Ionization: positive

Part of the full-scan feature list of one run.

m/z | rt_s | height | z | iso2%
154.967 | 7 | 3.8e1 | - | -
139.989 | 19 | 5.4e1 | - | -
154.966 | 27 | 3.5e1 | - | -
141.958 | 31 | 9.8e1 | - | -
297.086 | 31 | 3.5e1 | - | -
154.966 | 38 | 3.7e1 | - | -
110.005 | 44 | 7.6e2 | - | -
149.953 | 44 | 2.3e2 | - | -
111.009 | 44 | 2.2e2 | - | -
182.960 | 44 | 2.1e2 | - | -
112.005 | 44 | 2.1e2 | - | -
263.931 | 44 | 2.1e2 | - | -
223.988 | 44 | 1.9e2 | - | -
125.986 | 44 | 1.7e2 | - | -
151.948 | 44 | 1.4e2 | - | -
105.963 | 44 | 1.3e2 | - | -
224.901 | 44 | 7.9e1 | - | -
131.128 | 46 | 2.4e2 | - | -
104.103 | 51 | 8.0e2 | - | -
133.060 | 51 | 2.0e2 | - | -
106.049 | 51 | 1.5e2 | - | -
105.110 | 51 | 1.2e2 | - | -
184.070 | 52 | 8.4e2 | - | -
258.107 | 52 | 2.3e2 | - | -
120.064 | 52 | 1.7e2 | - | -
102.055 | 52 | 1.1e2 | - | -
177.061 | 54 | 9.5e1 | - | -
405.007 | 55 | 1.2e2 | - | -
191.101 | 56 | 1.9e2 | - | -
196.058 | 57 | 1.5e3 | - | -
234.017 | 57 | 8.4e2 | - | -
116.069 | 57 | 4.6e2 | - | -
343.120 | 57 | 2.3e2 | - | -
124.037 | 58 | 7.0e2 | - | -
381.075 | 58 | 6.9e2 | - | -
145.049 | 58 | 6.5e1 | - | -
609.095 | 58 | 3.8e1 | - | -
133.058 | 58 | 3.6e1 | - | -
452.994 | 58 | 3.4e1 | - | -
664.109 | 59 | 1.6e2 | - | -
127.038 | 59 | 7.9e1 | - | -
533.057 | 60 | 1.3e2 | - | -
263.012 | 60 | 9.0e1 | - | -
499.012 | 60 | 4.0e1 | - | -
118.085 | 62 | 1.2e2 | - | -
324.968 | 62 | 6.0e1 | - | -
236.953 | 64 | 4.7e1 | - | -
231.972 | 70 | 8.6e1 | - | -
186.975 | 73 | 5.3e1 | - | -
139.989 | 73 | 4.5e1 | - | -
141.958 | 74 | 8.4e1 | - | -
115.963 | 74 | 5.3e1 | - | -
177.040 | 74 | 3.7e1 | - | -
256.079 | 76 | 2.6e2 | 1 | -
124.039 | 76 | 1.7e2 | - | -
212.056 | 79 | 4.8e2 | 1 | -
423.109 | 79 | 1.1e2 | - | -
118.085 | 80 | 1.4e2 | - | -
130.085 | 81 | 1.4e2 | - | -
124.039 | 82 | 1.3e2 | - | -
187.984 | 83 | 7.4e1 | - | -
117.959 | 83 | 4.6e1 | - | -
409.080 | 84 | 6.5e1 | - | -
142.993 | 85 | 3.5e1 | - | -
308.085 | 88 | 1.6e3 | - | -
198.999 | 88 | 4.2e1 | - | -
157.974 | 89 | 2.1e2 | - | -
159.969 | 89 | 9.8e1 | - | -
233.056 | 89 | 4.9e1 | - | -
297.081 | 89 | 4.3e1 | - | -
172.979 | 89 | 4.3e1 | - | -
155.975 | 89 | 3.5e1 | - | -
309.091 | 90 | 5.9e2 | - | -
310.085 | 90 | 3.3e2 | - | -
179.047 | 90 | 2.3e2 | - | -
379.123 | 90 | 1.3e2 | - | -
286.090 | 90 | 9.7e1 | - | -
251.068 | 90 | 7.1e1 | - | -
162.024 | 90 | 3.9e1 | - | -
305.964 | 90 | 3.7e1 | - | -
310.975 | 90 | 3.4e1 | - | -
436.133 | 90 | 3.3e1 | - | -
440.975 | 91 | 4.1e2 | - | -
442.972 | 91 | 2.0e2 | - | -
437.967 | 91 | 1.8e2 | 1 | -
139.001 | 91 | 1.2e2 | - | -
294.957 | 91 | 7.0e1 | - | -
157.013 | 91 | 4.5e1 | - | -
289.978 | 92 | 2.6e2 | - | -
129.017 | 92 | 1.5e2 | - | -
291.970 | 92 | 1.4e2 | - | -
393.977 | 92 | 1.3e2 | - | -
361.938 | 92 | 4.4e1 | - | -
204.961 | 92 | 4.2e1 | - | -
147.028 | 92 | 3.8e1 | - | -
111.006 | 92 | 3.3e1 | - | -
270.092 | 95 | 4.4e1 | - | -
130.048 | 99 | 3.1e2 | 1 | -
231.974 | 99 | 1.4e2 | 1 | 33
114.958 | 99 | 3.5e1 | - | -
